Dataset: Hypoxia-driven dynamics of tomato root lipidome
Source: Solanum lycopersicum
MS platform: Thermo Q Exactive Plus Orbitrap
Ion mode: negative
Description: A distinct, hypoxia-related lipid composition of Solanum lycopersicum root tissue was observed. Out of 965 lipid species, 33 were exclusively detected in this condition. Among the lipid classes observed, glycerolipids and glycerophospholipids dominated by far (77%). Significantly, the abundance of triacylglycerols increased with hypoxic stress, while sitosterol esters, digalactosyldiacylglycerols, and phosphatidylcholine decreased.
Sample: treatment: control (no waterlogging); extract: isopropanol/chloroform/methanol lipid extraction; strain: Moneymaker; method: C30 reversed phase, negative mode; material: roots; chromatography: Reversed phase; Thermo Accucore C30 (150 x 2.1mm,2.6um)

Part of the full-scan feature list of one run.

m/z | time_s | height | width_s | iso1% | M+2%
214.859 | 2333 | 3.3e5 | 94 | - | -
318.779 | 2333 | 5.7e4 | 48 | - | -
144.978 | 2334 | 1.2e5 | 64 | - | -
197.856 | 2334 | 1.2e5 | 79 | 23 | -
307.881 | 2334 | 1.1e5 | 70 | - | -
415.881 | 2334 | 8.8e4 | 22 | - | -
306.906 | 2334 | 7.8e4 | 21 | - | -
379.939 | 2334 | 5.6e4 | 38 | - | -
134.921 | 2336 | 2.9e5 | 48 | - | -
358.826 | 2336 | 1.4e5 | 49 | - | -
160.978 | 2336 | 1.3e5 | 60 | - | -
419.876 | 2336 | 5.5e4 | 8 | - | -
193.931 | 2338 | 1.2e5 | 27 | - | -
132.927 | 2338 | 6.3e4 | 44 | - | -
183.855 | 2338 | 6.2e4 | 22 | - | -
132.973 | 2338 | 5.6e4 | 43 | - | -
198.864 | 2339 | 3.1e5 | 102 | - | -
102.931 | 2339 | 2.5e5 | 95 | - | -
115.879 | 2339 | 1.9e5 | 10 | - | -
144.867 | 2339 | 1.1e5 | 25 | - | -
371.886 | 2339 | 8.2e4 | 17 | - | -
201.849 | 2339 | 6.5e4 | 22 | - | -
319.777 | 2341 | 8.3e4 | 59 | - | -
245.849 | 2342 | 1.4e5 | 95 | - | -
215.846 | 2342 | 9.3e4 | 51 | - | -
315.771 | 2342 | 8.9e4 | 57 | - | -
144.916 | 2344 | 1.5e5 | 51 | - | -
336.913 | 2344 | 7.8e4 | 51 | - | -
115.926 | 2344 | 7.0e4 | 46 | - | -
115.961 | 2346 | 1.7e5 | 11 | - | -
115.915 | 2349 | 2.1e5 | 22 | - | -
127.039 | 2349 | 1.2e5 | 63 | - | -
102.932 | 2349 | 1.2e5 | 96 | - | -
322.887 | 2349 | 6.0e4 | 40 | - | -
158.967 | 2349 | 5.9e4 | 17 | - | -
159.040 | 2349 | 5.8e4 | 27 | - | -
130.928 | 2350 | 4.7e5 | 63 | - | -
112.998 | 2350 | 8.7e4 | 21 | - | -
469.781 | 2350 | 6.6e4 | 19 | - | -
236.817 | 2357 | 6.5e4 | 19 | - | -
